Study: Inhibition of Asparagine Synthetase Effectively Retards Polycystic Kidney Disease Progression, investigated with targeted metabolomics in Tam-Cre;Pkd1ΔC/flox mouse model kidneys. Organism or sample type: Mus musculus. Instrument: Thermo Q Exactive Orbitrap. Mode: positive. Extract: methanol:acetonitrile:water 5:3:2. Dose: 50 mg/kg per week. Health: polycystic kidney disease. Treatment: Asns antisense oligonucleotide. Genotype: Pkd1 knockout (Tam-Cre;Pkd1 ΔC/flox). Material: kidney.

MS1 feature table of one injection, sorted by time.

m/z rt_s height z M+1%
204.033 106 5.6e4 - -
127.075 106 5.4e4 - -
295.129 107 1.2e6 1 13
149.956 107 8.1e5 - -
319.136 107 3.4e5 - -
314.181 107 2.6e5 - -
348.070 107 2.5e5 - -
99.081 107 2.2e5 - -
439.101 107 1.8e5 - -
420.041 107 1.8e5 2 49
180.102 107 8.3e4 - -
152.071 107 8.3e4 - -
244.154 107 7.3e4 - -
786.165 107 6.7e4 - -
201.110 107 6.0e4 - -
349.183 107 8.8e5 1 16
327.201 107 8.8e5 1 15
102.034 107 3.2e5 - -
265.155 107 2.6e5 - -
90.008 107 1.7e5 - -
223.105 107 1.3e5 - -
151.039 107 1.1e5 - -
226.071 107 7.6e4 - -
246.170 107 1.2e6 1 10
334.140 107 7.3e5 - -
371.227 107 6.1e5 1 15
245.186 107 5.9e5 1 13
393.209 107 5.8e5 1 18
157.084 107 3.2e5 - -
358.207 107 3.0e5 - -
377.146 107 2.6e5 - -
135.102 107 2.4e5 - -
363.163 107 2.1e5 - -
262.111 107 1.8e5 - -
182.081 107 1.3e5 - -
112.520 107 1.3e5 - -
387.163 107 1.1e5 - -
239.139 107 8.9e4 - -
209.117 107 8.2e4 - -
411.162 107 7.6e4 - -
227.175 107 7.3e4 - -
341.181 107 6.4e4 - -
428.249 107 6.3e4 - -
195.076 107 5.8e4 - -
308.091 107 5.3e4 - -
402.233 107 3.8e5 - -
217.097 107 2.7e5 - -
407.189 107 1.7e5 - -
185.081 107 1.2e5 - -
857.571 107 1.2e5 - -
282.910 107 9.9e4 - -
409.183 107 9.2e4 - -
306.137 107 8.5e4 - -
714.643 107 5.9e4 - -
437.236 108 5.0e5 - -
226.144 108 4.5e5 - -
415.254 108 4.1e5 - -
459.280 108 3.9e5 - -
130.159 108 3.8e5 - -
446.260 108 2.8e5 - -
207.138 108 1.0e5 - -
516.302 108 8.5e4 - -
189.127 108 7.3e4 - -
857.370 108 7.2e4 - -
186.058 108 6.8e4 - -
143.107 108 5.3e4 - -
520.333 108 1.3e6 1 24
279.170 108 5.1e5 - -
190.090 108 4.8e5 - -
481.262 108 4.7e5 - -
233.095 108 4.3e5 - -
280.121 108 3.4e5 - -
497.134 108 2.5e5 - -
160.133 108 2.2e5 - -
216.178 108 1.8e5 - -
302.196 108 1.4e5 - -
301.212 108 1.2e5 - -
919.014 108 9.5e4 - -
173.081 108 6.1e4 - -
156.102 108 5.7e4 - -
564.359 108 1.2e6 1 27
263.103 108 4.9e5 - -
547.333 108 4.1e5 - -
276.126 108 4.0e5 - -
569.314 108 3.7e5 - -
525.288 108 3.6e5 - -
431.097 108 3.5e5 - -
503.306 108 3.3e5 - -
181.061 108 2.9e5 - -
461.108 108 1.2e5 - -
134.060 108 1.1e5 - -
234.134 108 7.1e4 - -
318.227 108 6.4e4 - -
217.107 108 5.4e4 - -
114.091 109 1.4e6 1 6
608.385 109 1.2e6 1 26
652.412 109 8.1e5 1 28
318.196 109 4.4e5 - -
254.102 109 3.6e5 - -
613.341 109 3.5e5 - -
326.709 109 3.1e5 - -
337.700 109 3.0e5 - -
591.359 109 2.7e5 - -
316.212 109 1.9e5 - -
335.222 109 1.7e5 - -
416.264 109 1.4e5 - -
284.059 109 1.0e5 - -
195.088 109 1.0e5 - -
232.118 109 9.7e4 - -
211.133 109 9.0e4 - -
222.076 109 8.8e4 - -
209.154 109 6.7e4 - -
584.357 109 6.5e4 - -
257.099 109 6.2e4 - -
122.027 109 5.3e4 - -
260.186 109 1.4e6 1 14
379.249 109 9.1e5 2 31
357.236 109 7.0e5 2 36
348.722 109 6.7e5 2 25
160.097 109 6.2e5 - -
225.160 109 6.0e5 1 10
370.735 109 5.6e5 - -
340.209 109 5.6e5 2 41
362.222 109 5.0e5 - -
381.726 109 4.8e5 - -
359.713 109 4.3e5 2 30
696.438 109 4.2e5 1 33
170.469 109 2.8e5 - -
304.212 109 2.6e5 - -
329.187 109 2.0e5 - -
351.200 109 1.9e5 - -
275.106 109 1.4e5 - -
243.134 109 9.7e4 - -
302.886 109 8.0e4 - -
853.970 109 7.4e4 - -
193.122 109 6.7e4 - -
401.262 109 9.5e5 2 34
423.275 109 8.1e5 2 37
215.125 109 6.8e5 - -
445.288 109 6.2e5 - -
392.749 109 5.5e5 - -
384.235 109 4.7e5 2 25
414.762 109 4.3e5 - -
403.739 109 4.2e5 - -
436.775 109 3.8e5 - -
177.055 109 3.3e5 - -
425.753 109 3.3e5 - -
406.248 109 3.3e5 2 44
372.238 109 2.5e5 - -
216.196 109 1.8e5 - -
193.143 109 1.6e5 - -
799.139 109 1.6e5 - -
231.123 109 1.4e5 - -
239.175 109 1.3e5 - -
189.149 109 1.1e5 - -
446.195 109 1.0e5 - -
332.243 109 8.1e4 - -
165.091 109 7.0e4 - -
467.301 109 5.2e5 - -
489.314 109 4.0e5 2 48
220.137 109 3.9e5 - -
511.327 109 3.7e5 - -
458.788 109 3.6e5 - -
428.261 109 3.3e5 - -
252.087 109 3.0e5 - -
170.118 109 3.0e5 - -
447.766 109 2.9e5 - -
480.801 109 2.7e5 - -
171.138 109 2.4e5 - -
450.275 109 2.0e5 - -
472.288 109 2.0e5 - -
469.779 109 2.0e5 - -
494.301 109 1.9e5 - -
259.202 109 1.9e5 - -
434.195 109 1.7e5 - -
799.230 109 1.7e5 - -
878.450 109 1.6e5 2 115
188.128 109 1.5e5 - -
778.698 109 1.2e5 - -
459.257 109 1.1e5 - -
681.236 109 9.4e4 - -
341.973 109 8.9e4 - -
213.110 109 8.4e4 - -
267.120 109 7.8e4 - -
171.065 109 6.9e4 - -
159.084 109 6.3e4 - -
309.131 109 5.7e4 - -
272.131 110 3.5e5 - -
533.341 110 3.0e5 2 54
878.751 110 2.9e5 - -
297.144 110 2.6e5 - -
555.354 110 2.5e5 - -
210.110 110 2.0e5 - -
798.865 110 1.9e5 - -
149.023 110 1.8e5 - -
516.314 110 1.8e5 - -
798.956 110 1.8e5 - -
524.827 110 1.6e5 - -
778.555 110 1.5e5 - -
546.840 110 1.4e5 - -
275.011 110 1.3e5 - -
162.055 110 1.2e5 - -
169.086 110 1.2e5 - -
878.350 110 9.7e4 - -
243.099 110 9.7e4 - -
319.126 110 9.7e4 - -
799.321 110 8.6e4 - -
761.843 110 7.9e4 - -
290.142 110 6.7e4 - -
105.034 110 1.1e6 - -
174.022 110 5.8e5 - -
385.220 110 5.2e5 1 21
213.142 110 4.4e5 - -
225.110 110 4.3e5 - -
171.099 110 4.1e5 - -
363.238 110 3.8e5 1 17
447.092 110 3.7e5 - -
317.189 110 3.5e5 - -
599.380 110 2.5e5 - -
878.852 110 2.3e5 - -
167.107 110 2.2e5 - -
665.419 110 2.0e5 - -
621.393 110 2.0e5 - -
643.406 110 1.9e5 - -
478.975 110 1.8e5 - -
371.131 110 1.8e5 - -
798.774 110 1.7e5 - -
449.624 110 1.7e5 - -
560.340 110 1.6e5 - -
183.102 110 1.5e5 - -
185.117 110 1.4e5 - -
798.684 110 1.4e5 - -
234.116 110 1.4e5 - -
449.108 110 1.3e5 - -
760.112 110 1.1e5 - -
761.986 110 1.1e5 - -
331.138 110 1.0e5 - -
158.523 110 9.4e4 - -
778.841 110 9.2e4 - -
778.268 110 8.9e4 - -
149.117 110 8.1e4 - -
760.255 110 7.8e4 - -
175.148 110 7.8e4 - -
153.091 110 7.7e4 - -
940.211 110 7.7e4 - -
212.012 110 7.6e4 - -
605.878 110 6.3e4 - -
183.988 110 6.3e4 - -
211.169 110 6.1e4 - -
107.086 110 5.4e4 - -
374.254 110 9.0e5 1 22
218.211 110 6.8e5 - -
113.096 110 3.0e5 - -
94.045 110 2.3e5 - -
523.001 110 2.2e5 3 66
878.551 110 2.2e5 2 65
448.211 110 2.2e5 - -
878.651 110 2.1e5 - -
799.048 110 2.0e5 - -
508.326 110 1.8e5 3 105
491.299 110 1.6e5 - -
493.650 110 1.6e5 3 85
495.302 110 1.5e5 - -
259.151 110 1.5e5 - -
778.411 110 1.4e5 - -
581.703 110 1.4e5 - -
476.958 110 1.4e5 - -
567.027 110 1.3e5 - -
123.117 110 1.3e5 - -
509.977 110 1.3e5 3 87
583.355 110 1.3e5 - -
174.185 110 1.2e5 - -
538.011 110 1.2e5 - -
505.974 110 1.1e5 - -
274.201 110 1.0e5 - -
487.975 110 9.1e4 - -
681.361 110 8.9e4 - -
760.398 110 8.0e4 - -
665.349 110 6.9e4 - -
199.097 110 6.2e4 - -
155.992 110 5.6e4 - -
239.089 110 5.4e4 - -
226.144 110 2.7e5 - -
539.328 110 2.0e5 - -
169.122 110 1.8e5 - -
290.160 110 1.4e5 - -
569.013 110 1.3e5 - -
554.004 110 1.2e5 - -
398.254 110 1.2e5 - -
436.160 110 1.2e5 - -
224.128 110 1.1e5 - -
112.518 110 9.8e4 - -
762.129 110 8.6e4 - -
266.136 110 6.6e4 - -
230.139 110 5.9e4 - -
204.105 111 8.9e5 - -
245.138 111 3.2e5 - -
285.131 111 2.5e5 - -
362.254 111 2.2e5 - -
244.096 111 1.9e5 - -
257.168 111 1.8e5 - -
172.097 111 1.8e5 - -
90.008 111 1.7e5 - -
239.139 111 1.7e5 - -
227.128 111 1.4e5 - -
112.520 111 1.4e5 - -
345.227 111 1.4e5 - -
939.782 111 1.2e5 - -
289.027 111 1.1e5 - -
295.115 111 8.2e4 - -
91.054 111 8.1e4 - -
195.138 111 7.4e4 - -
176.071 111 7.0e4 - -
257.981 111 6.6e4 - -
291.101 111 6.1e4 - -
255.120 111 6.0e4 - -
216.123 111 3.1e5 - -
367.226 111 1.5e5 - -
287.233 111 1.3e5 - -
270.042 111 1.2e5 - -
165.530 111 1.1e5 - -
304.156 111 9.3e4 - -
308.153 111 9.3e4 - -
308.963 111 9.1e4 - -
365.232 111 8.7e4 - -
290.178 111 8.5e4 - -
822.435 111 8.2e4 - -
242.139 111 7.9e4 - -
681.611 111 7.8e4 - -
232.191 111 7.5e4 - -
822.685 111 7.4e4 - -
940.071 111 7.4e4 - -
233.092 111 9.3e5 1 12
349.989 111 2.1e5 - -
272.033 111 1.3e5 - -
269.211 111 1.3e5 - -
129.055 111 8.8e4 - -
187.096 111 8.4e4 - -
147.065 111 6.7e4 - -
321.131 111 1.2e6 1 16
299.149 111 1.1e6 1 17
165.076 111 6.5e5 - -
315.144 111 4.0e5 - -
166.106 111 3.6e5 - -
379.211 111 3.3e5 - -
135.081 111 3.1e5 - -
112.518 111 1.7e5 - -
332.243 111 1.6e5 - -
197.551 111 1.6e5 - -
337.126 111 1.4e5 - -
172.133 111 1.3e5 - -
184.133 111 1.3e5 - -
297.133 111 1.0e5 - -
260.022 111 8.8e4 - -
337.105 111 7.6e4 - -
202.144 111 6.3e4 - -
288.217 112 7.1e5 - -
131.974 112 3.1e5 - -
90.008 112 2.1e5 - -
303.058 112 1.8e5 - -
244.154 112 1.2e5 - -
102.092 112 1.0e5 - -
762.273 112 9.6e4 - -
209.117 112 6.5e4 - -
112.021 112 6.3e4 - -
223.180 112 5.6e4 - -
99.014 112 4.5e5 - -
248.168 112 4.3e5 - -
400.269 112 2.5e5 - -
441.246 112 1.9e5 - -
209.154 112 1.7e5 - -
486.227 112 1.4e5 - -
290.142 112 8.1e4 - -
211.144 112 6.1e4 - -
286.635 112 5.3e4 - -
287.633 112 7.4e5 2 29
329.159 112 4.6e5 - -
245.092 112 2.7e5 - -
288.633 112 2.5e5 2 27
539.249 112 2.4e5 - -
170.060 112 2.3e5 - -
195.993 112 2.0e5 - -
200.143 112 1.8e5 - -
186.112 112 1.2e5 - -
289.631 112 9.8e4 - -
188.038 112 6.1e4 - -
174.112 113 1.0e6 - -
404.236 113 7.6e5 1 16
425.215 113 7.1e5 - -
218.139 113 3.4e5 - -
542.322 113 3.2e5 1 32
88.509 113 2.3e5 - -
361.222 113 2.0e5 - -
317.193 113 1.1e5 - -
112.967 113 9.3e4 - -
111.969 113 9.1e4 - -
287.146 113 8.3e4 - -
295.212 113 8.2e4 - -
302.886 113 6.5e4 - -
129.091 113 6.4e4 - -
